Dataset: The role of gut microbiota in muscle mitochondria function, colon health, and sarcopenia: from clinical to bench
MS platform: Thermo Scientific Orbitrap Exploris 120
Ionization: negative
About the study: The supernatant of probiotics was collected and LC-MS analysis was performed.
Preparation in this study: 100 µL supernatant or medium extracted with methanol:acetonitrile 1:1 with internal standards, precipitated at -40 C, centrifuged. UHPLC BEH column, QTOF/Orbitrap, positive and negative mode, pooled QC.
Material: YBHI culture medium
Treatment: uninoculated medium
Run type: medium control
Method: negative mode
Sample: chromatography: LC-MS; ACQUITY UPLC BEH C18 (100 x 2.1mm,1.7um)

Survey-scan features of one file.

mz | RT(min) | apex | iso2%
536.2 | 2.14 | 2.3e5 | -
624.3 | 2.14 | 2.2e5 | -
135.0 | 2.14 | 2.2e5 | -
771.4 | 2.14 | 2.1e5 | -
349.1 | 2.14 | 2.0e5 | -
574.2 | 2.14 | 2.0e5 | -
70.5 | 2.14 | 1.8e5 | -
311.1 | 2.15 | 1.5e6 | -
362.2 | 2.15 | 1.3e6 | -
356.1 | 2.15 | 9.6e5 | -
272.2 | 2.15 | 7.7e5 | -
245.1 | 2.15 | 6.9e5 | -
539.3 | 2.15 | 4.2e5 | -
586.3 | 2.15 | 4.2e5 | -
641.3 | 2.15 | 2.5e5 | -
533.2 | 2.15 | 2.4e5 | -
665.4 | 2.15 | 2.0e5 | -
824.4 | 2.15 | 1.7e5 | -
227.1 | 2.16 | 1.5e6 | -
543.2 | 2.16 | 1.4e6 | -
596.3 | 2.16 | 8.9e5 | -
701.4 | 2.16 | 7.5e5 | -
620.3 | 2.16 | 6.7e5 | -
390.1 | 2.16 | 5.4e5 | -
459.2 | 2.16 | 5.1e5 | -
576.3 | 2.16 | 4.0e5 | -
569.3 | 2.16 | 3.5e5 | -
254.1 | 2.16 | 1.4e5 | -
779.4 | 2.17 | 1.3e6 | -
541.2 | 2.17 | 9.9e5 | -
832.4 | 2.17 | 6.7e5 | -
252.1 | 2.17 | 4.2e5 | -
640.3 | 2.17 | 2.8e5 | -
370.2 | 2.17 | 2.6e5 | -
468.3 | 2.17 | 1.9e5 | -
438.2 | 2.18 | 2.2e6 | -
411.2 | 2.18 | 1.5e6 | -
765.4 | 2.18 | 9.4e5 | -
594.3 | 2.18 | 8.6e5 | -
714.3 | 2.18 | 8.5e5 | -
257.2 | 2.18 | 5.6e5 | -
685.4 | 2.18 | 5.2e5 | -
385.2 | 2.18 | 4.6e5 | -
388.2 | 2.18 | 3.4e5 | -
638.3 | 2.18 | 3.1e5 | -
92.0 | 2.20 | 2.6e6 | -
403.2 | 2.20 | 2.0e6 | -
201.0 | 2.20 | 1.4e6 | -
332.2 | 2.20 | 1.2e6 | -
498.2 | 2.20 | 8.1e5 | -
606.3 | 2.20 | 8.0e5 | -
659.3 | 2.20 | 5.2e5 | -
325.1 | 2.20 | 4.5e5 | -
190.1 | 2.20 | 4.5e5 | -
655.4 | 2.20 | 4.0e5 | -
430.2 | 2.20 | 3.4e5 | -
530.3 | 2.20 | 3.1e5 | -
705.4 | 2.20 | 2.8e5 | -
703.4 | 2.20 | 2.4e5 | -
897.5 | 2.20 | 2.3e5 | -
515.2 | 2.20 | 1.8e5 | -
309.2 | 2.20 | 1.5e5 | -
439.3 | 2.21 | 1.7e6 | -
671.4 | 2.21 | 1.6e6 | -
413.2 | 2.21 | 8.3e5 | -
830.5 | 2.21 | 8.3e5 | -
750.4 | 2.21 | 8.3e5 | -
144.1 | 2.21 | 5.4e5 | -
258.0 | 2.21 | 4.7e5 | -
475.2 | 2.21 | 4.3e5 | -
239.1 | 2.21 | 4.2e5 | -
614.3 | 2.21 | 3.8e5 | -
296.1 | 2.21 | 1.9e5 | -
184.1 | 2.22 | 1.6e6 | -
221.0 | 2.22 | 1.1e6 | -
289.1 | 2.22 | 6.4e5 | -
570.3 | 2.22 | 5.0e5 | -
627.4 | 2.22 | 3.3e5 | -
461.2 | 2.22 | 3.3e5 | -
458.2 | 2.22 | 2.9e5 | -
136.1 | 2.22 | 2.4e5 | -
913.5 | 2.22 | 1.9e5 | -
355.1 | 2.22 | 1.8e5 | -
193.1 | 2.23 | 2.1e6 | -
334.2 | 2.23 | 1.4e6 | -
350.2 | 2.23 | 1.1e6 | -
394.2 | 2.23 | 7.0e5 | -
131.0 | 2.23 | 6.9e5 | -
892.4 | 2.23 | 4.6e5 | -
428.2 | 2.23 | 4.4e5 | -
284.2 | 2.23 | 4.1e5 | -
769.4 | 2.23 | 3.5e5 | -
610.3 | 2.23 | 2.6e5 | -
291.1 | 2.23 | 2.6e5 | -
899.5 | 2.23 | 2.2e5 | -
566.3 | 2.23 | 1.7e5 | -
551.4 | 2.23 | 1.6e5 | -
358.1 | 2.24 | 2.5e6 | -
328.2 | 2.24 | 2.3e6 | -
366.2 | 2.24 | 1.5e6 | -
525.3 | 2.24 | 1.5e6 | -
185.1 | 2.24 | 1.3e6 | -
322.2 | 2.24 | 1.3e6 | -
429.3 | 2.24 | 1.3e6 | -
661.4 | 2.24 | 1.2e6 | -
261.1 | 2.24 | 1.1e6 | -
820.5 | 2.24 | 9.8e5 | -
368.2 | 2.24 | 5.3e5 | -
451.3 | 2.24 | 5.2e5 | -
393.2 | 2.24 | 5.1e5 | -
979.6 | 2.24 | 4.9e5 | -
527.2 | 2.24 | 4.8e5 | -
324.2 | 2.24 | 4.1e5 | -
649.4 | 2.24 | 3.6e5 | -
689.4 | 2.24 | 3.4e5 | -
524.3 | 2.24 | 2.8e5 | -
220.1 | 2.24 | 2.6e5 | -
369.2 | 2.24 | 2.4e5 | -
500.3 | 2.24 | 2.4e5 | -
592.3 | 2.24 | 1.9e5 | -
514.3 | 2.24 | 1.7e5 | -
639.4 | 2.24 | 1.4e5 | -
404.2 | 2.25 | 2.7e6 | 9
274.1 | 2.25 | 6.9e5 | -
518.3 | 2.25 | 4.4e5 | -
361.1 | 2.25 | 1.7e5 | -
470.2 | 2.25 | 1.6e5 | -
353.1 | 2.25 | 1.5e5 | -
528.3 | 2.26 | 2.5e6 | -
222.1 | 2.26 | 2.4e6 | -
207.1 | 2.26 | 1.6e6 | -
651.4 | 2.26 | 9.7e5 | -
457.2 | 2.26 | 6.0e5 | -
646.3 | 2.26 | 5.6e5 | -
464.2 | 2.26 | 4.1e5 | -
510.3 | 2.26 | 3.8e5 | -
482.3 | 2.26 | 1.9e5 | -
397.1 | 2.27 | 2.4e6 | -
449.2 | 2.27 | 1.6e6 | -
277.1 | 2.27 | 1.5e6 | -
521.3 | 2.27 | 1.2e6 | -
304.1 | 2.27 | 1.1e6 | -
804.4 | 2.27 | 9.6e5 | -
208.1 | 2.27 | 9.2e5 | -
501.3 | 2.27 | 9.1e5 | -
645.3 | 2.27 | 7.8e5 | -
667.4 | 2.27 | 7.5e5 | -
418.1 | 2.27 | 6.9e5 | -
582.3 | 2.27 | 6.8e5 | -
306.2 | 2.27 | 6.5e5 | -
713.4 | 2.27 | 5.9e5 | -
505.2 | 2.27 | 5.6e5 | -
546.3 | 2.27 | 5.3e5 | -
263.1 | 2.27 | 4.2e5 | -
323.1 | 2.27 | 3.2e5 | -
283.2 | 2.27 | 3.0e5 | -
82.9 | 2.27 | 2.2e5 | -
175.1 | 2.27 | 2.1e5 | -
357.1 | 2.27 | 1.7e5 | -
297.2 | 2.27 | 1.7e5 | -
581.2 | 2.27 | 1.7e5 | -
591.3 | 2.27 | 1.6e5 | -
150.0 | 2.28 | 1.7e6 | -
507.2 | 2.28 | 1.7e6 | -
469.2 | 2.28 | 1.0e6 | -
629.2 | 2.28 | 8.9e5 | -
540.3 | 2.28 | 6.0e5 | -
542.3 | 2.28 | 3.8e5 | -
253.1 | 2.28 | 2.9e5 | -
496.3 | 2.28 | 2.7e5 | -
82.8 | 2.28 | 2.1e5 | -
96.0 | 2.28 | 1.4e5 | -
98.0 | 2.29 | 2.0e6 | -
298.1 | 2.29 | 1.1e6 | -
183.1 | 2.29 | 5.8e5 | -
255.2 | 2.29 | 5.1e5 | -
550.4 | 2.29 | 4.3e5 | -
373.2 | 2.29 | 2.8e5 | -
218.1 | 2.29 | 2.8e5 | -
455.3 | 2.31 | 2.2e6 | -
508.3 | 2.31 | 1.6e6 | -
174.1 | 2.31 | 1.1e6 | -
191.1 | 2.31 | 3.8e5 | -
271.1 | 2.31 | 3.5e5 | -
395.2 | 2.31 | 3.2e5 | -
225.1 | 2.31 | 2.7e5 | -
243.1 | 2.32 | 2.4e6 | -
411.2 | 2.32 | 2.4e6 | -
346.1 | 2.32 | 2.2e6 | -
147.0 | 2.32 | 1.7e6 | -
105.0 | 2.32 | 1.4e6 | -
160.1 | 2.32 | 1.3e6 | -
350.2 | 2.32 | 1.3e6 | -
192.0 | 2.32 | 6.8e5 | -
382.1 | 2.32 | 5.5e5 | -
560.3 | 2.32 | 5.0e5 | -
447.2 | 2.32 | 4.6e5 | -
278.1 | 2.32 | 4.4e5 | -
98.6 | 2.32 | 2.5e5 | -
444.2 | 2.32 | 2.3e5 | -
